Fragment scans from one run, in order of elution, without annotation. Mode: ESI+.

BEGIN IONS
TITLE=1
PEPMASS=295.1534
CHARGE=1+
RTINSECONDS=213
81.0703 10
95.0858 8
105.0701 8
107.0856 7
143.0863 7
145.1015 10
147.1172 7
159.1169 9
171.1170 11
173.0964 12
175.0753 9
175.1116 15
185.1330 17
189.1275 11
195.1166 13
203.1434 30
213.1275 25
231.1384 100
232.1418 8
249.1469 21
259.1332 10
277.1422 11
END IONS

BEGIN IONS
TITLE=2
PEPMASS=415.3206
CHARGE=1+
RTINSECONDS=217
81.0702 33
83.0857 10
95.0856 25
107.0856 34
109.1014 50
119.0857 21
121.1015 22
125.0963 10
133.1016 20
143.0857 18
145.1016 33
147.1166 18
157.1020 10
159.1169 38
173.1330 10
199.1485 11
213.1632 18
253.1949 26
271.2063 26
379.3004 30
397.3122 58
415.3253 100
END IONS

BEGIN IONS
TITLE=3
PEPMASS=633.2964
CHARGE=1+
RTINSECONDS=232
204.7580 4
383.1285 100
384.1329 6
401.1398 49
429.0844 5
508.2127 42
628.2000 5
633.3014 22
END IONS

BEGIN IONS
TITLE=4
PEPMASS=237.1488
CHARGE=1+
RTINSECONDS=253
79.0546 8
81.0702 16
93.0701 6
95.0494 5
95.0856 16
97.0650 6
107.0492 18
107.0857 6
109.1010 6
121.0648 9
121.1015 7
135.0808 16
163.1483 6
173.1325 8
177.1276 100
181.0860 7
181.1015 5
191.1429 23
195.1381 8
209.1540 5
219.1391 18
237.1465 75
END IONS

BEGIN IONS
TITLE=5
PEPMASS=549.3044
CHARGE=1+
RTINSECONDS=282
52.0779 6
140.0679 7
180.1022 8
259.1415 8
300.1828 7
334.8977 7
424.2199 28
544.0841 7
549.3100 100
END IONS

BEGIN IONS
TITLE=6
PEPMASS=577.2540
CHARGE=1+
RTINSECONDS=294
58.9108 5
59.9534 5
63.9914 5
102.1187 7
165.0186 68
180.1038 14
183.0295 51
285.0760 100
293.1843 7
306.2632 6
318.1700 6
334.0085 7
344.6871 6
END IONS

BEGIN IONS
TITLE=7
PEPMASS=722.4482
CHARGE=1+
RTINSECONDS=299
138.0918 5
166.0866 6
168.1022 13
180.1021 100
287.1753 7
293.1854 6
305.1859 28
430.2704 32
431.2747 4
END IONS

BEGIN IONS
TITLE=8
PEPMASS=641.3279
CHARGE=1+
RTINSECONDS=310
212.0661 34
224.0662 100
225.0697 4
315.1676 16
337.1501 58
338.1530 4
349.1504 9
END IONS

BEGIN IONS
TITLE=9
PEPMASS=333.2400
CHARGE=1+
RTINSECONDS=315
81.0701 26
93.0700 15
95.0857 20
105.0698 23
107.0855 34
109.1013 36
119.0860 16
123.1173 17
131.0856 18
133.1013 28
145.1015 17
147.1169 87
159.1174 18
173.1325 18
189.1276 37
253.1955 26
255.2110 31
271.2057 41
299.2000 15
301.2143 20
315.2325 35
333.2426 100
END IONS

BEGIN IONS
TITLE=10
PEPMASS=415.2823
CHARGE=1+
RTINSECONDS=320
69.0703 8
81.0701 17
95.0859 26
105.0702 8
107.0859 18
109.1013 22
119.0857 8
121.1016 20
123.1172 8
133.1011 18
135.1170 6
145.1011 9
147.1169 18
159.1169 29
161.1328 7
173.1327 18
175.1473 7
201.1632 7
333.2414 6
397.2729 22
397.3152 17
415.2799 100
END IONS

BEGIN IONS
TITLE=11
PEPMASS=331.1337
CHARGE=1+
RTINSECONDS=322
203.1065 8
267.1749 7
283.1304 100
284.1353 9
285.1848 9
299.2002 4
331.1342 60
END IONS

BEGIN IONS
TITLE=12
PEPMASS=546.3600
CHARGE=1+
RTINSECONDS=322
56.0872 4
115.1475 5
174.9046 5
188.2364 5
195.9261 5
211.0943 11
359.2202 6
437.2620 7
546.3592 100
END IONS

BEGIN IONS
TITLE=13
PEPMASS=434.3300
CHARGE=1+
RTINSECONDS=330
65.9245 72
83.0859 60
109.1016 62
121.1010 100
147.1169 83
149.0958 77
171.1158 75
185.1333 89
236.1593 83
254.9829 64
431.9398 88
END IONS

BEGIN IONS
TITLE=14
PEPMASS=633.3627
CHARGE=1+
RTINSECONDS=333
140.0690 14
148.0735 45
202.0840 100
216.1001 20
315.1678 60
327.1686 23
329.1842 48
330.1861 6
633.3703 4
END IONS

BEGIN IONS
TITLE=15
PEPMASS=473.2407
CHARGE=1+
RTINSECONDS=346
80.9481 100
413.2352 5
431.2470 6
437.2637 12
449.2575 12
450.2632 5
473.2390 7
END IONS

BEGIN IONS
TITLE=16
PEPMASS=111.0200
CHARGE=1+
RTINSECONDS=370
55.0548 4
77.9991 12
87.0042 100
88.0044 55
89.0020 9
96.0094 13
97.0098 18
98.0073 9
END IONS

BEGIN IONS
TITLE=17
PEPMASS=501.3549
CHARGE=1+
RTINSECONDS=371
56.9895 3
150.0733 3
177.8460 2
187.8455 3
331.2617 5
483.3468 3
501.3509 100
END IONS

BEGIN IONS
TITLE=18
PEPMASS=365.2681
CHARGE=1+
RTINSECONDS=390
70.0658 15
95.0859 10
106.0479 6
121.1363 6
266.7640 8
365.2711 100
END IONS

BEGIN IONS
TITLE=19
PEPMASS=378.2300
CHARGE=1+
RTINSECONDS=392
91.0545 6
126.9126 4
319.1946 40
337.2055 100
338.2094 5
355.2157 59
356.2170 5
END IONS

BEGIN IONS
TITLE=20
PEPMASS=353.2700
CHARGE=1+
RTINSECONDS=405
52.2335 2
117.2285 2
127.4003 2
130.2153 3
196.5619 2
196.5830 2
353.2658 100
END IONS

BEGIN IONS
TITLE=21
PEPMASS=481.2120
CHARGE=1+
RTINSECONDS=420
90.9767 15
116.9718 5
345.1815 21
345.2382 100
346.2412 6
363.1913 6
END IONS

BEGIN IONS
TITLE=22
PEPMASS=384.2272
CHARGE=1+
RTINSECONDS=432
126.9513 3
186.0647 5
191.8292 3
221.1515 64
343.2222 31
384.2273 100
END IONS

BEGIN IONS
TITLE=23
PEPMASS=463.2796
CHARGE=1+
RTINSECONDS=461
112.0345 3
190.2269 4
299.1966 30
326.2581 4
429.3652 4
463.2802 100
END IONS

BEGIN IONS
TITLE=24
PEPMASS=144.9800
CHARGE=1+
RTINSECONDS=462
62.9295 18
103.9557 11
121.9662 100
144.9823 5
END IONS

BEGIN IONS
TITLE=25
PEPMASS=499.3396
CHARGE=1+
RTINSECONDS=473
64.9665 1
90.9767 11
157.9729 2
158.9640 7
226.9518 6
239.1961 1
274.7257 2
478.1678 1
499.3390 100
END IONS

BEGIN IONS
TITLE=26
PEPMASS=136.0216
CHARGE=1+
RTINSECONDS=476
67.0548 4
79.0546 6
91.0547 7
93.0698 11
95.0857 4
107.0856 14
136.0218 100
END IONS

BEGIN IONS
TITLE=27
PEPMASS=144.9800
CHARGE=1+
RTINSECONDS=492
62.9295 16
103.9557 11
121.9662 100
144.9822 5
END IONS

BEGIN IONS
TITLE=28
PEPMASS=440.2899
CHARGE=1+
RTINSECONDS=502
90.9765 2
172.0497 9
213.0888 4
291.2293 34
292.2324 4
440.2889 100
END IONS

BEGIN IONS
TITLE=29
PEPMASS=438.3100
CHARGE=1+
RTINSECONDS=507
72.9884 4
102.0022 5
109.1012 6
112.8961 5
289.2517 8
303.2674 11
438.3116 100
END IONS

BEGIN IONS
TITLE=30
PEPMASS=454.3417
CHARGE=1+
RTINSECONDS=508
59.0672 1
64.9136 1
90.9768 1
120.9406 1
139.8628 1
172.0497 16
182.8934 1
213.0889 3
305.2814 12
454.3423 100
END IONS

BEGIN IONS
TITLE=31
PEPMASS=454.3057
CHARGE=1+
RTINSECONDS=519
186.0654 9
291.2294 35
292.2325 2
454.3028 100
END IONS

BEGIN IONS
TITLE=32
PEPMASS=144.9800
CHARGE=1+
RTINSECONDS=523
62.9295 19
103.9557 10
121.9663 100
144.9824 7
END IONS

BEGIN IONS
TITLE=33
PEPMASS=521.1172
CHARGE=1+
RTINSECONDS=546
73.0471 4
91.0576 7
149.0446 6
167.0559 18
223.0641 52
225.0427 48
227.0229 5
281.0512 14
283.0323 5
299.0618 100
300.0619 7
458.8992 4
END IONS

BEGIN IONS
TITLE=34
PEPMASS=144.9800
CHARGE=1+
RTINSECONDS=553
62.9295 20
103.9556 11
121.9662 100
144.9822 6
END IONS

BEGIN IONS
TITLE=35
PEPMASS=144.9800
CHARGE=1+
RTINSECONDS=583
62.9295 17
103.9557 10
121.9663 100
144.9824 6
END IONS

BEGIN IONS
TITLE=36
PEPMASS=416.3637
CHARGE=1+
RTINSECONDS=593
150.0684 16
151.0756 100
152.0818 5
177.0920 14
191.1071 29
205.1222 6
416.3654 43
END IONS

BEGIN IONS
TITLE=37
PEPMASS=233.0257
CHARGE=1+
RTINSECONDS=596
87.9771 38
91.9097 6
104.0084 100
105.0035 7
147.0139 11
214.2459 6
END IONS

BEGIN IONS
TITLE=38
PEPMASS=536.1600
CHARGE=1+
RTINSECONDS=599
73.0471 14
91.0575 23
149.0450 19
167.0556 42
195.9700 8
223.0644 4
225.0434 6
239.0954 8
263.9578 7
281.0507 14
283.0304 6
299.0616 100
300.0612 13
344.9769 16
359.0299 8
415.0374 9
END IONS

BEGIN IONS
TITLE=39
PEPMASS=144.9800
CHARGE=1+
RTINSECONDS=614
62.9295 19
103.9557 12
121.9663 100
144.9822 6
END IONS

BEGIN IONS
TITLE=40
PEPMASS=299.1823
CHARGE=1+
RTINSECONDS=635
90.9763 10
162.9980 28
253.1770 11
286.0780 7
299.1827 100
END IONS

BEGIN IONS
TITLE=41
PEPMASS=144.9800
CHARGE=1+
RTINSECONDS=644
62.9295 19
103.9556 12
121.9662 100
144.9823 6
END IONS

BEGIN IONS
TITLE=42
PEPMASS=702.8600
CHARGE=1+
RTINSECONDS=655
90.9768 43
158.9644 48
226.9518 100
362.9252 7
514.5121 5
563.2785 4
571.3252 4
END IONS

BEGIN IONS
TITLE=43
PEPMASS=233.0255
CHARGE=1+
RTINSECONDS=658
87.9772 69
104.0085 100
105.0042 11
137.0826 8
147.0144 28
END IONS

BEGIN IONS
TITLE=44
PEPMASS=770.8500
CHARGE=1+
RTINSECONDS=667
90.9768 54
92.9277 7
103.8986 7
158.9642 60
226.9514 100
END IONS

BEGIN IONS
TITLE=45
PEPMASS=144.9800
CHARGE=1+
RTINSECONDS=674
62.9295 17
103.9557 11
121.9662 100
144.9823 6
END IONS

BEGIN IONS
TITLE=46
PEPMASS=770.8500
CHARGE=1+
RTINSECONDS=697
58.8898 5
88.9236 6
90.9271 6
90.9766 55
158.9642 62
226.9514 100
362.9276 12
712.8860 8
END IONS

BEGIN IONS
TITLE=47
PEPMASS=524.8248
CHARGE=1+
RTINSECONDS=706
184.8891 100
252.8760 73
320.8642 30
END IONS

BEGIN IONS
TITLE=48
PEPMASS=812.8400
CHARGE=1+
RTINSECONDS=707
64.9779 53
90.9770 13
158.9638 10
200.9524 100
226.9519 8
336.9277 25
404.9158 7
END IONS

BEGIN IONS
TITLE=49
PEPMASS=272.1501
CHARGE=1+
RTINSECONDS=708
75.0671 4
95.9609 6
124.0868 44
148.0871 48
189.1138 31
213.1135 29
230.1407 32
231.1241 27
254.1399 7
254.2467 6
272.1485 100
END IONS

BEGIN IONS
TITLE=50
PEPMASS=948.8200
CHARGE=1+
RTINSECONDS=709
64.9779 36
90.9769 13
120.9648 5
158.9645 10
200.9524 100
226.9518 11
290.2398 5
311.8740 6
336.9272 31
359.2975 6
404.9131 7
END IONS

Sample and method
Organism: Rattus norvegicus
Acquired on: Q Exactive
Preparation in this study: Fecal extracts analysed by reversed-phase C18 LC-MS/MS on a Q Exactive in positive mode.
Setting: normal light-dark cycle
Material: feces
Treatment: prebiotic diet
Data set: ONR Primary - Rat - fecal
Keywords: ONR, Stool, metabolomics, sleep, GNPS
